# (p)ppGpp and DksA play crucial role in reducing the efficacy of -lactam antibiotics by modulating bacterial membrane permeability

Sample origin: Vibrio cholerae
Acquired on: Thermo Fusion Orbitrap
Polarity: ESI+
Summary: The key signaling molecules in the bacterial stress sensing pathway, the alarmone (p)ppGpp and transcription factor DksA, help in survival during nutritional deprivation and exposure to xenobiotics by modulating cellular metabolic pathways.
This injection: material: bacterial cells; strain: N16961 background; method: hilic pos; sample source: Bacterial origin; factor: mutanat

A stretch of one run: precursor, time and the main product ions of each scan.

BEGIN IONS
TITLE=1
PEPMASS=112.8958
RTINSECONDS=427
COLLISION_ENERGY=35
112.8961 100
55.9313 20
52.9406 17
END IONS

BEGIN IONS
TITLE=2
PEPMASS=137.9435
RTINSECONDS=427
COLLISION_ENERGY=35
99.1046 64
81.0702 100
70.7272 63
53.6161 56
END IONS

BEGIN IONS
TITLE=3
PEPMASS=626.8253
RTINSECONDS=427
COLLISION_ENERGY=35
332.8956 48
234.9182 75
176.8761 5
136.9408 100
END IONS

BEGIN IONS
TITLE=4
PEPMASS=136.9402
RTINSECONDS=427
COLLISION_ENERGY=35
74.0638 100
65.9235 83
64.9205 95
62.0525 99
END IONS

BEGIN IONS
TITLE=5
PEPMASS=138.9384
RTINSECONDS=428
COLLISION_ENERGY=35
125.8528 4
108.9542 5
94.9301 100
70.0577 5
69.0338 9
65.0864 4
61.0439 4
END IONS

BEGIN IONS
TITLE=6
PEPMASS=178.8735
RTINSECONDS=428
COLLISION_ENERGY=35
178.8741 100
175.6521 2
154.8983 2
146.2347 2
145.2899 2
140.9304 2
84.3950 2
68.5650 2
57.3762 2
52.4354 2
END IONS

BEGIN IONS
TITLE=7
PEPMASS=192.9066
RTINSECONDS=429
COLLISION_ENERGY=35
189.7363 5
171.3785 5
115.4133 5
109.5731 4
106.3980 5
98.6572 4
94.9300 6
88.3065 5
70.7483 4
59.0496 100
57.6578 5
57.0338 6
51.4388 5
END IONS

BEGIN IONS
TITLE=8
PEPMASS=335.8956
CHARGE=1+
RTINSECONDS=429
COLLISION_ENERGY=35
176.8760 59
158.9431 42
149.9752 38
138.9387 39
136.9408 85
103.0758 69
94.9301 52
85.1015 66
71.0858 54
66.9088 39
59.0494 100
END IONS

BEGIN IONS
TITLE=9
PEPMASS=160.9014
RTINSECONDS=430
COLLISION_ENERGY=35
160.9021 100
122.2275 5
121.4033 5
94.7668 4
91.2309 5
90.2159 4
87.6313 4
84.7114 4
82.8826 5
78.9561 27
65.5604 4
65.1508 4
60.3752 4
50.3414 4
END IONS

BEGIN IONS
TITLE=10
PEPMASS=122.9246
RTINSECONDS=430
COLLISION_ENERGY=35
117.6849 14
100.0764 15
78.9563 100
56.6862 15
55.2723 17
54.7560 14
END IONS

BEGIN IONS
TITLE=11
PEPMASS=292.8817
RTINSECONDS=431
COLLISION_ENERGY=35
128.9543 100
62.9822 3
59.0496 3
END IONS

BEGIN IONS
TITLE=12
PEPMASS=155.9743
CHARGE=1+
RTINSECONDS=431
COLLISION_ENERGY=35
114.0917 86
110.0717 100
106.1351 56
96.0651 59
END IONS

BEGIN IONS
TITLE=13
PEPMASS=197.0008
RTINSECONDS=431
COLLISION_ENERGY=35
132.9591 93
128.9542 100
101.0990 67
71.0713 55
54.9919 58
END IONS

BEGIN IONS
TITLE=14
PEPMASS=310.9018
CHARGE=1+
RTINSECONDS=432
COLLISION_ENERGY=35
187.9992 5
186.9962 31
186.9127 3
172.0985 2
158.9611 2
147.0029 2
146.9263 52
144.9281 73
131.0600 2
128.9540 12
105.9962 6
104.9928 100
94.0487 2
END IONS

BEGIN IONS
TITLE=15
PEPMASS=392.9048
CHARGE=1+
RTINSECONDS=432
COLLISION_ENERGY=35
386.8248 3
376.2611 58
332.8967 4
332.0562 3
291.3190 3
270.0029 7
268.9993 32
266.9241 6
250.8930 5
228.9849 3
187.9994 11
186.9960 61
146.9263 39
144.9281 81
128.9541 25
105.9961 6
104.9928 100
97.9358 3
62.9820 4
END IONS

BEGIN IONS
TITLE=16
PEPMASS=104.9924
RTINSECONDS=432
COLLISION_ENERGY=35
104.9927 51
80.9800 14
64.0162 100
62.9819 37
53.0583 14
END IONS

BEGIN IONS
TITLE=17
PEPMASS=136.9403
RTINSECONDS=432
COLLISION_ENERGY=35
126.5775 74
118.6269 100
108.1665 96
101.9106 89
95.0417 82
92.8275 82
74.7389 82
74.2537 95
71.3154 81
70.6395 96
67.5654 77
66.5094 86
62.8572 82
62.3156 80
61.6943 90
60.6467 86
51.6061 77
50.1531 75
END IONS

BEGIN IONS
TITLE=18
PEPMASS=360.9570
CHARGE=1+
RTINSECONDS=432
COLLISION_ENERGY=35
128.9541 100
104.9926 3
END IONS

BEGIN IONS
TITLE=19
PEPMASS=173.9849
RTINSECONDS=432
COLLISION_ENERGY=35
170.8465 19
100.0762 100
90.9766 18
57.8919 15
END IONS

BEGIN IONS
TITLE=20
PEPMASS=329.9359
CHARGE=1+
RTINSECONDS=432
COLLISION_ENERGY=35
186.9125 97
95.0782 45
82.9452 100
77.0999 36
74.0786 35
59.9201 39
END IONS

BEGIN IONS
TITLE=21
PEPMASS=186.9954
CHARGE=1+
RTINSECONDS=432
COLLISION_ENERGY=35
104.9929 100
END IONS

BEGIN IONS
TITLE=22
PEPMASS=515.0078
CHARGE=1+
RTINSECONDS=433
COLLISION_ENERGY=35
351.0032 3
268.9998 100
186.9964 74
104.9930 91
END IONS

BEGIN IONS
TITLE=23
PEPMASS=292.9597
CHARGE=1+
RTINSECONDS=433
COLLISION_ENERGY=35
128.9541 100
62.9821 3
END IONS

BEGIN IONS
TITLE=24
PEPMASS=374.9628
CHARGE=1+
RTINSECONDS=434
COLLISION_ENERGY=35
292.9609 4
128.9542 100
END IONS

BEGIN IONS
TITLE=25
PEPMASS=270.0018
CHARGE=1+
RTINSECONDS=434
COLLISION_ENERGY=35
187.9995 10
186.9961 7
105.9962 42
104.9930 100
62.9821 3
END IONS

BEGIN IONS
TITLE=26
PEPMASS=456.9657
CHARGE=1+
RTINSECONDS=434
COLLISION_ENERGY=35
292.9609 14
128.9543 100
END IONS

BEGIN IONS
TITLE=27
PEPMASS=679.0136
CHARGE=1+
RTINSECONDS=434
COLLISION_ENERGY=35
515.0101 7
433.0066 49
351.0031 12
268.9998 100
186.9963 84
128.9541 4
104.9930 71
END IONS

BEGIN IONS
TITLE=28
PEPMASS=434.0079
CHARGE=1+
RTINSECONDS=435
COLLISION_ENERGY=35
270.0030 15
268.9995 19
187.9995 22
186.9962 56
128.9541 4
105.9962 16
104.9930 100
END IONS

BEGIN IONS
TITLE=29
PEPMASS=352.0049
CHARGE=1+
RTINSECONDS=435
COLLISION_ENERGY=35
270.0029 8
268.9994 5
187.9995 29
186.9962 44
105.9962 24
104.9930 100
END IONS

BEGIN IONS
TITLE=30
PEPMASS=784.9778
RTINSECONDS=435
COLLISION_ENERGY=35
620.9752 2
538.9712 14
456.9677 20
374.9643 19
316.9221 5
292.9610 51
268.9996 6
186.9961 7
128.9542 100
104.9928 8
END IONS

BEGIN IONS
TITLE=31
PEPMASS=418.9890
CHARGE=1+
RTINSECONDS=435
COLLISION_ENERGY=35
268.9995 15
254.9838 13
186.9962 57
172.9804 12
104.9930 100
90.9771 9
END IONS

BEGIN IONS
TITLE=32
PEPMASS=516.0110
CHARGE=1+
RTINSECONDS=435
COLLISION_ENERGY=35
292.9609 7
270.0030 42
268.9997 82
187.9995 20
186.9963 69
128.9541 20
105.9962 11
104.9930 100
END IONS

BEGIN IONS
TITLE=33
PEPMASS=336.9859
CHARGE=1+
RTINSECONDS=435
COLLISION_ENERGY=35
268.9995 3
254.9837 6
186.9962 53
172.9804 16
104.9930 100
90.9771 13
END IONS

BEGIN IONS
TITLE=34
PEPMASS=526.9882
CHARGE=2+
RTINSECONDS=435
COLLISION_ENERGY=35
702.9786 3
620.9747 11
539.9742 2
538.9713 21
456.9678 21
433.0060 3
374.9644 21
316.9223 3
293.9642 3
292.9610 74
270.0031 3
268.9996 51
234.9187 2
187.9996 2
186.9962 67
128.9543 100
104.9929 71
END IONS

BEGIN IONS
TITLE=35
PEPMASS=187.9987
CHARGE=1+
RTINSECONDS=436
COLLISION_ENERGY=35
105.9962 75
104.9928 100
END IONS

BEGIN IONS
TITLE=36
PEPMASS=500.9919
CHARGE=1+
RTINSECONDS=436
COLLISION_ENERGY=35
268.9996 72
254.9838 34
186.9962 69
172.9804 10
104.9930 100
90.9772 5
END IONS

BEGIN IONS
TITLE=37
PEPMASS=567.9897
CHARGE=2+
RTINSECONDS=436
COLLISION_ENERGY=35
702.9778 7
621.9783 2
620.9746 17
539.9744 3
538.9712 24
456.9677 20
433.0061 3
374.9643 23
316.9222 3
293.9641 4
292.9609 86
270.0030 4
268.9995 58
187.9994 3
186.9962 80
128.9542 100
104.9929 84
END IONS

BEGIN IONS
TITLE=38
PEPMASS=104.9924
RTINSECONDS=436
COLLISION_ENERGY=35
96.1594 60
94.1985 73
81.7285 77
68.9455 80
64.0162 100
61.0608 62
54.1655 80
END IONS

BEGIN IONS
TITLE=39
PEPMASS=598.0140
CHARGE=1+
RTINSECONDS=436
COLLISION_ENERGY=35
434.0099 10
433.0064 11
352.0062 3
351.0030 5
292.9609 3
270.0030 37
268.9997 95
187.9995 19
186.9963 81
128.9541 7
105.9962 10
104.9930 100
END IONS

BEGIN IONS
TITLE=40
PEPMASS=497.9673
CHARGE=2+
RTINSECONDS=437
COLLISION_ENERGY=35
644.9343 2
562.9323 5
538.9714 4
480.9295 7
456.9682 5
398.9258 9
374.9645 7
316.9223 26
292.9610 31
268.9995 9
250.9502 3
234.9188 12
186.9962 17
128.9542 100
104.9929 20
END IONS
